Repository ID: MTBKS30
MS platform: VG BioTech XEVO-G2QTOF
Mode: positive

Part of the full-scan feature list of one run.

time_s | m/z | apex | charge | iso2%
29 | 97.966 | 5.3e1 | - | -
45 | 68.982 | 3.4e1 | - | -
50 | 122.924 | 1.2e3 | - | -
58 | 383.081 | 2.4e2 | - | -
64 | 310.084 | 1.0e2 | - | -
64 | 130.049 | 9.8e1 | - | -
64 | 164.023 | 5.9e1 | - | -
65 | 130.053 | 6.5e1 | - | -
65 | 116.017 | 9.9e1 | - | -
65 | 233.065 | 1.3e2 | - | -
66 | 308.091 | 6.5e2 | - | -
67 | 179.048 | 5.8e2 | 1 | -
67 | 116.015 | 1.6e2 | - | -
67 | 84.046 | 9.7e1 | - | -
68 | 162.021 | 4.0e2 | - | -
68 | 181.045 | 6.8e1 | - | -
69 | 162.024 | 2.5e2 | - | -
69 | 233.057 | 1.6e2 | - | -
69 | 130.050 | 1.2e2 | - | -
71 | 180.056 | 2.7e1 | - | -
73 | 76.018 | 1.0e2 | - | -
75 | 308.093 | 3.2e2 | - | -
80 | 76.023 | 1.8e2 | - | -
82 | 76.021 | 3.0e2 | - | -
82 | 309.092 | 2.4e2 | - | -
82 | 245.058 | 9.2e1 | - | -
82 | 142.035 | 1.1e2 | - | -
83 | 84.045 | 2.5e2 | - | -
83 | 116.016 | 1.7e2 | - | -
83 | 234.062 | 1.4e2 | - | -
83 | 179.049 | 1.4e3 | 1 | -
83 | 84.040 | 1.1e2 | - | -
83 | 146.025 | 3.6e1 | - | -
83 | 170.033 | 2.2e1 | - | -
84 | 308.091 | 1.3e3 | - | -
84 | 233.059 | 3.7e2 | - | -
84 | 215.054 | 4.7e1 | - | -
85 | 162.021 | 6.3e2 | - | -
85 | 76.024 | 2.8e2 | - | -
85 | 144.013 | 1.8e2 | - | -
85 | 181.043 | 6.6e1 | - | -
85 | 130.051 | 2.1e2 | - | -
86 | 142.031 | 7.7e1 | - | -
95 | 111.084 | 1.1e2 | - | -
96 | 93.071 | 7.6e1 | - | -
97 | 111.076 | 1.4e2 | - | -
98 | 143.122 | 1.0e2 | - | -
100 | 143.121 | 1.9e2 | - | -
100 | 144.125 | 6.2e1 | - | -
104 | 111.080 | 6.5e2 | - | -
104 | 93.070 | 1.4e2 | - | -
104 | 93.073 | 1.1e2 | - | -
105 | 142.122 | 4.2e3 | 1 | -
105 | 111.082 | 5.1e2 | - | -
105 | 112.081 | 6.7e1 | - | -
113 | 86.096 | 4.1e2 | - | -
119 | 200.126 | 3.8e2 | - | -
119 | 140.109 | 2.6e2 | - | -
119 | 109.064 | 1.2e2 | - | -
125 | 409.084 | 6.3e1 | - | -
132 | 163.037 | 3.4e2 | - | -
132 | 89.106 | 1.2e2 | - | -
133 | 234.114 | 8.1e1 | - | -
133 | 145.026 | 1.0e2 | - | -
133 | 251.141 | 3.1e2 | - | -
133 | 135.039 | 1.1e2 | - | -
134 | 117.030 | 5.3e1 | - | -
137 | 120.080 | 8.3e2 | - | -
137 | 103.055 | 1.0e2 | - | -
137 | 166.086 | 1.9e2 | - | -
146 | 234.119 | 1.0e2 | - | -
146 | 163.039 | 5.9e2 | - | -
146 | 89.108 | 1.3e2 | - | -
146 | 251.142 | 4.6e2 | - | -
146 | 135.045 | 2.0e2 | - | -
146 | 252.138 | 5.7e1 | - | -
147 | 145.026 | 1.6e2 | - | -
147 | 252.150 | 3.6e1 | - | -
161 | 145.028 | 1.8e3 | 1 | -
161 | 163.039 | 4.4e3 | 1 | -
161 | 107.047 | 1.5e2 | - | -
161 | 77.036 | 4.3e1 | - | -
162 | 135.043 | 1.4e3 | 1 | -
162 | 117.033 | 1.3e3 | 1 | -
162 | 89.039 | 1.1e3 | 1 | -
162 | 107.049 | 2.3e2 | - | -
165 | 135.046 | 4.1e2 | - | -
165 | 117.030 | 1.7e2 | - | -
169 | 145.024 | 1.9e2 | - | -
176 | 305.059 | 5.2e1 | - | -
176 | 465.102 | 1.2e3 | 1 | 9
176 | 773.227 | 4.6e2 | - | -
176 | 627.164 | 4.5e2 | - | -
176 | 628.152 | 8.5e1 | - | -
176 | 773.212 | 7.8e2 | - | -
176 | 85.028 | 4.8e1 | - | -
177 | 303.049 | 1.3e3 | 1 | -
177 | 627.159 | 3.5e2 | - | -
177 | 145.049 | 2.1e1 | - | -
178 | 627.144 | 1.8e2 | - | -
178 | 773.189 | 7.5e1 | - | -
182 | 287.054 | 3.8e3 | 1 | -
182 | 757.217 | 1.8e3 | 1 | 11
182 | 147.065 | 8.8e1 | - | -
182 | 85.024 | 8.1e1 | - | -
183 | 611.162 | 7.4e2 | - | -
183 | 449.107 | 3.3e3 | 1 | 4
183 | 595.171 | 3.4e2 | - | -
183 | 758.244 | 2.1e2 | - | -
183 | 71.051 | 5.4e1 | - | -
187 | 145.051 | 6.0e1 | - | -
188 | 129.056 | 1.6e2 | - | -
188 | 612.164 | 2.0e2 | - | -
188 | 612.148 | 1.0e2 | - | -
188 | 757.220 | 2.2e3 | 1 | 14
188 | 596.166 | 1.2e2 | - | -
189 | 287.056 | 4.4e3 | - | -
189 | 449.108 | 3.5e3 | 1 | 5
190 | 759.247 | 1.5e2 | - | -
190 | 85.028 | 1.4e2 | - | -
190 | 129.052 | 1.2e2 | - | -
193 | 117.034 | 2.9e2 | - | -
194 | 89.039 | 1.0e2 | - | -
195 | 134.036 | 5.6e1 | - | -
195 | 149.062 | 4.7e1 | - | -
212 | 235.180 | 1.6e3 | 1 | -
212 | 86.096 | 1.2e3 | 1 | -
213 | 86.097 | 9.7e2 | 1 | -
217 | 235.185 | 1.0e2 | - | -
225 | 934.262 | 1.6e2 | - | -
225 | 317.065 | 3.0e2 | - | -
225 | 933.279 | 3.9e2 | - | -
225 | 933.268 | 3.7e2 | 1 | -
225 | 318.071 | 5.4e1 | - | -
226 | 935.299 | 3.7e1 | - | -
226 | 771.200 | 7.3e1 | - | -
228 | 935.273 | 5.5e1 | - | -
228 | 479.108 | 5.3e1 | - | -
230 | 771.218 | 3.9e1 | - | -
234 | 145.047 | 4.9e1 | - | -
235 | 303.050 | 1.0e4 | 1 | 3
235 | 611.163 | 1.9e3 | 1 | 6
235 | 129.054 | 2.7e2 | - | -
235 | 449.117 | 1.1e2 | - | -
235 | 612.161 | 5.5e2 | 1 | -
235 | 466.095 | 2.4e2 | - | -
235 | 465.103 | 1.3e3 | 1 | -
235 | 85.029 | 1.8e2 | - | -
235 | 71.052 | 4.4e1 | - | -
236 | 147.066 | 7.5e1 | - | -
238 | 611.151 | 2.0e2 | - | -
246 | 129.058 | 8.9e1 | - | -
246 | 287.055 | 2.6e3 | 1 | 4
246 | 596.170 | 1.3e2 | - | -
246 | 449.109 | 3.5e2 | - | -
246 | 129.054 | 1.4e2 | - | -
247 | 596.191 | 5.9e1 | - | -
251 | 287.055 | 9.8e3 | 1 | -
251 | 449.108 | 1.5e3 | 1 | -
252 | 85.030 | 2.5e2 | - | -
252 | 147.065 | 1.2e2 | - | -
252 | 129.054 | 1.8e2 | - | -
252 | 289.054 | 2.2e2 | - | -
252 | 85.026 | 1.7e2 | - | -
254 | 449.116 | 3.1e2 | - | -
256 | 288.056 | 1.3e2 | - | -
256 | 288.067 | 9.2e1 | - | -
272 | 109.104 | 7.9e1 | - | -
276 | 608.296 | 2.6e2 | 1 | -
276 | 171.079 | 1.2e2 | - | -
276 | 404.201 | 5.3e1 | - | -
276 | 608.283 | 3.9e2 | 1 | -
276 | 573.266 | 4.4e1 | - | -
276 | 284.163 | 3.9e1 | - | -
276 | 404.196 | 1.0e2 | - | -
277 | 590.276 | 4.6e2 | 1 | -
277 | 610.270 | 6.0e1 | - | -
277 | 283.161 | 8.5e1 | - | -
277 | 266.160 | 4.4e1 | - | -
277 | 592.296 | 7.0e1 | - | -
277 | 265.158 | 1.0e2 | - | -
278 | 171.082 | 1.2e2 | - | -
281 | 741.464 | 4.3e1 | - | -
291 | 109.099 | 4.7e1 | - | -
292 | 211.169 | 2.1e2 | - | -
293 | 133.100 | 2.4e1 | - | -
294 | 193.158 | 1.7e2 | - | -
294 | 211.166 | 1.5e2 | - | -
297 | 792.307 | 3.7e1 | - | -
298 | 792.355 | 8.3e1 | - | -
298 | 812.342 | 9.4e1 | - | -
298 | 810.346 | 1.2e3 | - | -
298 | 792.340 | 2.3e2 | 1 | -
298 | 145.062 | 9.9e1 | - | -
313 | 302.180 | 7.7e1 | - | -
314 | 283.168 | 2.0e2 | - | -
314 | 173.093 | 6.5e1 | - | -
314 | 608.282 | 7.5e2 | - | -
314 | 241.154 | 4.4e1 | - | -
314 | 422.201 | 8.9e2 | 1 | -
314 | 608.292 | 8.7e2 | - | -
314 | 122.028 | 4.7e2 | - | -
314 | 169.086 | 2.9e2 | - | -
314 | 301.184 | 1.8e2 | - | -
314 | 610.292 | 1.4e2 | - | -
314 | 265.158 | 1.4e2 | - | -
315 | 590.285 | 7.0e2 | 1 | -
317 | 797.368 | 2.3e2 | - | -
317 | 308.095 | 2.0e2 | - | -
317 | 461.205 | 1.7e2 | - | -
317 | 433.238 | 7.9e1 | - | -
317 | 794.355 | 5.7e3 | 1 | -
317 | 776.345 | 1.2e3 | - | -
317 | 145.061 | 5.5e2 | - | -
317 | 274.104 | 4.2e2 | - | -
317 | 777.337 | 4.0e2 | - | -
317 | 179.050 | 2.8e2 | - | -
317 | 608.264 | 9.5e1 | - | -
318 | 777.360 | 2.9e2 | - | -
318 | 647.302 | 1.6e2 | - | -
322 | 739.361 | 1.3e2 | - | -
322 | 169.080 | 7.6e1 | - | -
322 | 719.323 | 5.2e2 | - | -
322 | 721.334 | 9.2e1 | - | -
322 | 737.333 | 1.8e3 | 1 | -
323 | 217.081 | 2.2e2 | - | -
323 | 720.342 | 1.5e2 | - | -
323 | 720.312 | 1.5e2 | - | -
333 | 123.080 | 2.8e2 | - | -
333 | 125.093 | 1.4e2 | - | -
334 | 169.085 | 9.1e2 | - | -
339 | 125.096 | 4.1e1 | - | -
341 | 169.090 | 4.4e1 | - | -
349 | 123.081 | 2.3e2 | - | -
350 | 531.204 | 3.0e2 | - | -
350 | 381.128 | 1.7e2 | - | -
350 | 169.085 | 1.9e3 | - | -
350 | 125.092 | 2.0e2 | - | -
350 | 434.241 | 1.2e2 | - | -
351 | 567.225 | 1.6e3 | 1 | 16
351 | 415.230 | 6.6e1 | - | -
351 | 175.109 | 2.2e1 | - | -
352 | 381.139 | 1.7e2 | - | -
354 | 170.086 | 2.3e2 | - | -
354 | 125.097 | 1.9e2 | - | -
354 | 513.176 | 6.9e1 | - | -
354 | 513.206 | 5.7e1 | - | -
355 | 568.248 | 2.2e2 | - | -
357 | 514.198 | 2.8e1 | - | -
359 | 123.080 | 7.6e1 | - | -
362 | 169.090 | 3.0e1 | - | -
374 | 169.086 | 5.5e1 | - | -
375 | 123.084 | 1.0e2 | - | -
378 | 123.079 | 5.8e1 | - | -
385 | 515.207 | 6.3e1 | - | -
414 | 973.530 | 2.4e3 | 1 | -
414 | 469.258 | 2.0e3 | 1 | -
414 | 283.169 | 1.6e3 | - | -
414 | 169.087 | 8.6e2 | - | -
414 | 265.160 | 7.1e2 | - | -
414 | 169.084 | 1.0e3 | - | -
414 | 433.239 | 5.5e2 | - | -
414 | 415.229 | 3.0e2 | - | -
414 | 434.231 | 1.5e2 | - | -
415 | 451.251 | 2.4e2 | - | -
654 | 95.086 | 7.6e1 | - | -
656 | 123.113 | 3.8e1 | - | -
674 | 142.122 | 3.1e2 | - | -
680 | 101.069 | 6.1e1 | - | -
684 | 607.291 | 1.1e3 | - | -
685 | 609.304 | 1.4e2 | - | -
685 | 606.277 | 1.1e2 | - | -
689 | 142.122 | 3.7e2 | - | -
696 | 101.072 | 6.3e1 | - | -
707 | 142.119 | 1.6e2 | - | -
709 | 143.125 | 3.7e1 | - | -
714 | 103.954 | 4.0e1 | - | -
722 | 142.115 | 9.5e1 | - | -
730 | 85.077 | 2.5e1 | - | -
732 | 103.956 | 3.5e1 | - | -
749 | 142.116 | 7.9e1 | - | -
762 | 111.079 | 6.2e1 | - | -
763 | 142.122 | 2.6e2 | - | -
766 | 142.127 | 2.2e2 | - | -
771 | 111.021 | 8.8e1 | - | -
817 | 97.968 | 5.4e1 | - | -
836 | 97.967 | 5.4e1 | - | -
876 | 97.969 | 2.9e1 | - | -
891 | 97.968 | 5.4e1 | - | -
